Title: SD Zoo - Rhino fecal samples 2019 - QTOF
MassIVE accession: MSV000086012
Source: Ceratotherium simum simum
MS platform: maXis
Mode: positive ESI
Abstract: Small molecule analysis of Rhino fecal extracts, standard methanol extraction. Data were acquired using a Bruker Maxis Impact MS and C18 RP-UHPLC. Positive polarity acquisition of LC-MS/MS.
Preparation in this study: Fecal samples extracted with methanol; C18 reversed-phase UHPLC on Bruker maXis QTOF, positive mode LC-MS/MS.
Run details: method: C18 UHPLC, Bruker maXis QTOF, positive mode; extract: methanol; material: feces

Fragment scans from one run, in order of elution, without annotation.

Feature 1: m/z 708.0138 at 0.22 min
112.8958: 1000,
114.8937: 474,
116.8895: 115,
122.9257: 530,
196.8761: 182,
212.8564: 273,
264.8431: 262,
266.8429: 150,
274.8736: 108,
276.8219: 132,
286.8482: 161,
292.7943: 222,
328.8346: 106,
354.8400: 109,
360.7838: 98,
376.7714: 132,
428.7849: 103,
434.7336: 128,
462.7548: 100,
478.7215: 102,
490.7250: 104,
496.7752: 105

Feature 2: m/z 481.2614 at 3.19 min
110.0710: 81,
123.0429: 61,
156.0780: 58,
325.0831: 68,
375.1101: 53,
464.2693: 60,
479.1591: 70,
479.2699: 59,
481.2635: 1000

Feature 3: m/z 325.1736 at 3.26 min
101.0597: 44,
107.0866: 44,
124.0771: 74,
125.0965: 41,
136.0763: 294,
137.0692: 52,
164.0705: 1000,
165.0748: 126,
168.0756: 49,
182.0812: 112,
229.0781: 43,
243.0867: 54,
265.1091: 60,
323.1118: 44,
323.1483: 102

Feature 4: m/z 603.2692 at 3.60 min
227.0609: 287,
228.0681: 30,
245.0702: 474,
246.0734: 55,
263.0812: 626,
264.0851: 83,
265.0805: 31,
415.1643: 1000,
416.1676: 292,
417.1732: 47,
419.1667: 66,
433.1721: 59

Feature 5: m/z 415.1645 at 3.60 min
123.0439: 82,
131.0457: 66,
147.0452: 59,
153.0218: 132,
209.0495: 280,
210.0524: 74,
227.0605: 645,
228.0648: 71,
245.0712: 1000,
246.0742: 66,
263.0811: 859,
279.0625: 79,
289.0501: 79,
299.0917: 60,
325.0214: 68,
325.0801: 87,
343.0844: 64,
357.0695: 68,
369.0649: 75,
387.0761: 146,
405.0893: 87,
413.2465: 94

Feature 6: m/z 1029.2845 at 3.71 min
369.0656: 333,
370.0678: 57,
387.0761: 933,
388.0803: 168,
699.1754: 1000,
700.1774: 392,
701.1790: 102

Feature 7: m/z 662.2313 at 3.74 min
249.0919: 48,
267.1020: 243,
268.1070: 35,
295.0972: 1000,
296.1005: 198,
297.1031: 33,
313.1077: 108

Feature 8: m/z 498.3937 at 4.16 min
107.0846: 45,
114.0913: 74,
140.1455: 65,
147.0428: 45,
195.0967: 43,
199.1792: 179,
216.2088: 86,
275.2008: 45,
328.1541: 45,
367.2935: 207,
368.3038: 49,
385.2936: 43,
439.3583: 96,
440.3559: 72,
480.4069: 52,
482.3898: 62,
495.3006: 45,
496.2994: 47,
498.3938: 1000

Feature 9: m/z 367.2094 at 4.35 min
120.0799: 30,
123.0402: 31,
149.1296: 30,
173.1298: 46,
181.0830: 32,
193.0816: 39,
203.1091: 31,
243.0997: 30,
305.1423: 44,
307.1538: 49,
331.0926: 38,
365.1918: 224,
367.2083: 1000

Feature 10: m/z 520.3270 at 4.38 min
101.0600: 25,
145.0988: 22,
198.1151: 23,
233.1419: 21,
262.1560: 20,
325.1000: 18,
348.2138: 20,
363.1544: 29,
366.2648: 19,
384.2569: 33,
402.2668: 35,
420.2771: 44,
477.1208: 23,
486.2177: 19,
517.2241: 25,
517.2889: 19,
520.3284: 1000

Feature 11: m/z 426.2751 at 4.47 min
100.0760: 54,
119.0537: 61,
121.0652: 54,
126.0941: 52,
140.1065: 65,
144.1026: 75,
152.0739: 58,
177.0557: 80,
193.1185: 54,
217.1053: 61,
237.1101: 66,
272.1554: 61,
291.1946: 59,
293.1360: 57,
295.1641: 52,
300.1795: 113,
301.1924: 1000,
302.1967: 167,
393.3241: 53,
411.3232: 70,
424.2570: 67,
426.2743: 402

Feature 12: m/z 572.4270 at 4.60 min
112.0748: 60,
128.1076: 56,
213.1965: 62,
230.2215: 113,
255.1195: 62,
256.2074: 61,
272.2321: 59,
287.1366: 47,
293.2188: 130,
392.2799: 66,
428.2985: 60,
494.3920: 290,
495.4034: 101,
512.4111: 190,
536.4034: 211,
537.4063: 82,
551.4274: 92,
554.4207: 62,
569.3402: 54,
569.4348: 123,
570.4395: 72,
572.4257: 1000

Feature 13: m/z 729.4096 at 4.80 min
269.1063: 106,
287.1177: 208,
305.1283: 448,
306.1328: 70,
323.1380: 55,
499.2585: 1000,
500.2626: 276,
501.2659: 54,
517.2686: 35

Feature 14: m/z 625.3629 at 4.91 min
477.9881: 52,
540.0076: 129,
558.0167: 37,
622.0293: 1000,
623.0322: 240

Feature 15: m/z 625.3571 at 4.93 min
393.9727: 35,
477.9910: 47,
540.0062: 131,
558.0167: 35,
622.0292: 1000,
623.0326: 240

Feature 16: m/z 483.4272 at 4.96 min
99.0799: 51,
100.0751: 88,
114.0965: 56,
123.1176: 50,
137.0940: 48,
146.0560: 41,
171.1478: 64,
179.0683: 58,
237.1109: 50,
244.2053: 96,
298.2380: 42,
323.1753: 41,
333.1764: 41,
378.3389: 133,
379.3382: 94,
396.3513: 97,
397.3459: 55,
420.3614: 149,
421.3637: 59,
425.3388: 41,
481.2761: 54,
483.4272: 1000

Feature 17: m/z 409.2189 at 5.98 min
155.0107: 53,
238.2541: 1000,
239.2565: 201,
256.2642: 174,
257.2643: 73,
336.2280: 77,
392.2567: 39

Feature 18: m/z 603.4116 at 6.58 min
97.0669: 62,
123.0433: 66,
133.1056: 58,
145.1009: 53,
281.1371: 45,
311.1461: 45,
318.2378: 62,
391.2232: 45,
561.3669: 72,
601.2598: 102,
601.3301: 46,
603.4066: 1000

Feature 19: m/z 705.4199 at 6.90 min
177.1142: 38,
291.1651: 36,
310.1369: 37,
336.1951: 34,
407.2108: 37,
435.2331: 35,
661.4041: 34,
703.2911: 39,
705.4246: 1000

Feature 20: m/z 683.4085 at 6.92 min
121.0657: 49,
123.0437: 56,
133.0871: 61,
139.1147: 44,
188.0996: 42,
193.0889: 36,
195.0987: 61,
223.0918: 42,
235.1286: 41,
247.2044: 37,
267.1215: 64,
386.1816: 40,
680.4614: 41,
681.3929: 75,
683.4092: 1000

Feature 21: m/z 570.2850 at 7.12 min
123.0428: 241,
137.0567: 135,
159.1192: 92,
179.1077: 110,
205.0848: 82,
207.1016: 126,
209.0771: 110,
211.0876: 87,
253.1000: 86,
267.1189: 126,
293.1314: 103,
313.3423: 100,
385.1672: 95,
479.2434: 191,
480.2476: 116,
541.2698: 127,
551.2685: 254,
552.2649: 86,
567.2584: 594,
567.3663: 132,
568.2619: 253,
570.2830: 1000

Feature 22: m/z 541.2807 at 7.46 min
102.0913: 152,
123.0433: 126,
123.1184: 83,
140.9866: 42,
181.0878: 58,
209.0786: 60,
237.1100: 120,
239.1224: 52,
283.2642: 339,
295.1501: 42,
340.3228: 517,
341.3214: 151,
439.2195: 48,
513.2563: 44,
538.2481: 89,
539.2515: 155,
539.3296: 42,
541.2821: 1000

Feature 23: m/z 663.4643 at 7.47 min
137.0600: 44,
179.0681: 40,
197.0823: 50,
661.4264: 58,
663.4642: 1000

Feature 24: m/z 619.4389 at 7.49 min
181.0849: 36,
269.9349: 37,
289.9457: 56,
290.9282: 50,
311.9454: 43,
331.9548: 107,
351.9620: 65,
352.9434: 39,
373.9694: 72,
393.9708: 171,
395.9663: 60,
413.9792: 139,
415.9775: 138,
455.9896: 156,
457.9807: 50,
475.9966: 189,
477.9882: 278,
478.9923: 49,
540.0068: 1000,
541.0081: 67,
558.0151: 285,
619.4404: 808

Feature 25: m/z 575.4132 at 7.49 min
97.0654: 21,
123.0418: 33,
137.0944: 20,
255.1210: 21,
277.1010: 18,
293.1350: 17,
535.2753: 118,
575.4138: 1000

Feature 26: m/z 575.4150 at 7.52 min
123.0450: 51,
139.0705: 34,
195.0970: 30,
197.0795: 79,
295.1551: 45,
535.2677: 128,
575.4125: 1000

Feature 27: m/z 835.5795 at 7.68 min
197.0772: 87,
209.0756: 79,
833.5344: 54,
835.5778: 1000

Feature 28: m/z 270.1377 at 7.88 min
182.0882: 107,
188.0859: 128,
189.0903: 93,
190.1004: 99,
195.0930: 83,
196.0995: 370,
202.0998: 131,
203.1068: 454,
204.1130: 102,
209.0940: 101,
210.1147: 301,
216.0989: 77,
217.1046: 101,
217.1223: 117,
218.0948: 96,
218.1303: 99,
219.1310: 67,
226.1130: 198,
230.0966: 125,
231.1216: 167,
240.1265: 1000,
252.1260: 142

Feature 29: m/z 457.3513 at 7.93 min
123.0436: 144,
123.0826: 49,
137.0569: 86,
149.0960: 49,
197.0749: 68,
209.0785: 81,
237.1127: 52,
251.1276: 84,
295.1640: 71,
311.1429: 62,
457.3499: 1000

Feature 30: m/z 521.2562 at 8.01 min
181.0890: 9,
434.2540: 9,
447.2251: 8,
448.2277: 13,
449.2658: 32,
450.2649: 13,
462.2398: 32,
463.2425: 10,
492.2199: 11,
493.2630: 28,
494.2656: 15,
495.2590: 8,
506.2373: 12,
519.2614: 265,
519.4013: 10,
521.2558: 1000

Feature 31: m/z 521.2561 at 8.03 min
433.2332: 8,
434.2438: 6,
448.2325: 7,
449.2212: 6,
449.2684: 36,
450.2720: 10,
461.2388: 5,
462.2428: 53,
463.2491: 24,
478.2365: 10,
492.2257: 12,
493.2633: 25,
494.2643: 13,
506.2324: 9,
507.2350: 8,
519.2642: 103,
519.3893: 5,
521.2556: 1000

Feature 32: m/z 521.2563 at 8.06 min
123.0431: 5,
193.0866: 7,
235.1327: 6,
433.1954: 9,
434.2399: 8,
447.2138: 7,
448.2256: 9,
449.2271: 12,
449.2729: 40,
450.2762: 20,
462.2407: 61,
463.2488: 16,
464.2583: 6,
478.2407: 9,
492.2240: 12,
493.2663: 39,
494.2689: 10,
506.2332: 18,
507.2392: 6,
519.2651: 107,
521.2570: 1000

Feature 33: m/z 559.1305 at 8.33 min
123.0424: 102,
123.0789: 60,
137.0576: 97,
137.0976: 53,
151.0729: 47,
181.0845: 104,
195.0999: 74,
197.0807: 63,
209.0769: 95,
211.0929: 51,
237.1104: 85,
256.1199: 50,
269.1401: 90,
283.1277: 49,
301.2151: 147,
309.1703: 55,
311.1507: 55,
355.0733: 45,
357.0661: 54,
557.2915: 66,
557.3679: 56,
559.1328: 1000

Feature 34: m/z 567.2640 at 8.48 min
123.0392: 75,
123.0817: 74,
137.0574: 53,
191.0687: 59,
209.0795: 86,
237.1065: 113,
282.2771: 64,
309.1287: 67,
309.1651: 56,
310.3149: 185,
323.1832: 48,
478.2708: 50,
494.2260: 80,
495.2298: 52,
505.2563: 241,
523.2708: 110,
524.2780: 86,
539.2664: 117,
540.2645: 73,
565.2471: 199,
565.2997: 88,
567.2622: 1000

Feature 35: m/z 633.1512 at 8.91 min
137.0589: 58,
183.0634: 56,
197.0790: 66,
224.0676: 73,
237.1096: 90,
239.0869: 42,
251.1240: 43,
255.1201: 47,
267.1202: 46,
293.1350: 45,
299.0607: 41,
323.1450: 54,
329.1578: 61,
329.2427: 41,
330.1581: 56,
337.1653: 47,
356.0710: 52,
357.0652: 68,
631.2925: 46,
631.3550: 51,
631.4122: 49,
633.1498: 1000

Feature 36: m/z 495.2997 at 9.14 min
90.9778: 42,
123.0409: 103,
123.0802: 44,
137.0602: 57,
177.0889: 55,
179.1052: 65,
181.0509: 38,
181.0851: 136,
184.8879: 75,
193.0820: 110,
195.0994: 96,
197.0793: 54,
223.0922: 93,
235.1317: 82,
237.1107: 167,
249.1099: 44,
295.1459: 44,
325.1651: 39,
335.1835: 48,
365.1938: 49,
493.2787: 42,
495.2998: 1000

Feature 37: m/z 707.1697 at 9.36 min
123.0423: 37,
179.0690: 22,
181.0824: 23,
193.0802: 23,
195.0983: 29,
197.0493: 22,
197.0790: 39,
209.0790: 53,
235.1320: 23,
237.1121: 31,
299.0661: 24,
307.1537: 38,
309.1335: 25,
329.1559: 31,
347.1388: 24,
355.0698: 45,
361.0278: 42,
365.1548: 32,
369.1888: 32,
703.5540: 22,
705.3884: 34,
707.1681: 1000

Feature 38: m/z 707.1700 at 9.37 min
181.0836: 23,
209.0812: 53,
221.1179: 31,
224.0664: 19,
225.0438: 20,
237.1091: 33,
251.1273: 22,
255.1147: 23,
285.0119: 23,
287.0067: 23,
329.1599: 22,
337.1315: 23,
351.1766: 33,
356.0704: 20,
357.0734: 50,
365.1906: 23,
367.1704: 29,
369.1786: 19,
381.1830: 20,
704.5436: 19,
705.3735: 28,
707.1688: 1000

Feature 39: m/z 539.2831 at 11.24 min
123.0417: 57,
179.0696: 40,
181.0835: 50,
193.0829: 46,
195.0986: 31,
235.1328: 36,
237.1108: 116,
251.1259: 72,
281.2958: 190,
282.2804: 1000,
283.2840: 186,
293.1351: 32,
295.1512: 65,
299.3067: 205,
300.3079: 45,
351.1805: 34,
537.2593: 35,
537.2975: 36,
537.5360: 47

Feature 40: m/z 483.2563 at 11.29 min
123.0415: 668,
137.0574: 336,
177.0905: 231,
179.0673: 359,
181.0845: 423,
193.0836: 347,
195.0983: 475,
197.0779: 186,
209.0781: 239,
223.0945: 164,
235.1314: 196,
237.1105: 1000,
251.0871: 141,
251.1252: 242,
255.1220: 213,
293.1371: 201,
295.1535: 382,
309.1694: 248,
351.1780: 170,
481.2476: 273,
481.2796: 261,
483.2604: 307

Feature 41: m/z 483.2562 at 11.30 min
123.0417: 646,
137.0582: 291,
177.0910: 170,
179.0677: 323,
179.1047: 151,
181.0833: 506,
193.0846: 244,
195.0996: 397,
197.0785: 185,
209.0790: 313,
209.1169: 165,
221.1144: 151,
223.0956: 172,
235.1313: 248,
237.1104: 1000,
238.1139: 192,
251.1260: 275,
253.1441: 181,
295.1556: 454,
311.1483: 163,
481.2673: 375,
483.2628: 292

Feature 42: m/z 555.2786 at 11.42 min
123.0416: 1000,
158.9657: 438,
179.0681: 396,
181.0837: 679,
193.0835: 375,
195.1004: 518,
197.0792: 482,
209.0790: 652,
223.0959: 318,
226.9518: 326,
235.1310: 522,
237.1091: 873,
239.0873: 362,
251.1256: 318,
253.1030: 396,
253.1398: 345,
295.1529: 470,
311.1482: 344,
353.1902: 307,
552.6407: 488,
553.2867: 464,
555.2756: 398

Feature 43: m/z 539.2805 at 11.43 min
123.0418: 270,
137.0573: 131,
177.0899: 125,
179.0676: 191,
181.0847: 365,
193.0820: 196,
195.1010: 213,
223.0930: 111,
235.1331: 131,
237.1115: 353,
251.1273: 149,
281.2978: 223,
282.2789: 1000,
283.2843: 167,
293.1349: 102,
295.1524: 259,
299.3048: 145,
307.1542: 104,
323.1470: 97,
351.1787: 105,
537.2535: 152,
539.2813: 128

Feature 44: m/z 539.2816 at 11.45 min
123.0422: 246,
137.0567: 167,
181.0863: 149,
193.0838: 129,
195.1015: 179,
197.0798: 194,
209.0771: 96,
223.0945: 115,
235.1307: 179,
237.1101: 316,
251.1289: 161,
265.1040: 96,
281.2960: 97,
282.2809: 1000,
283.2865: 179,
295.1521: 159,
299.3054: 135,
307.1577: 106,
351.1791: 165,
353.1912: 98,
537.2628: 169,
539.2815: 144
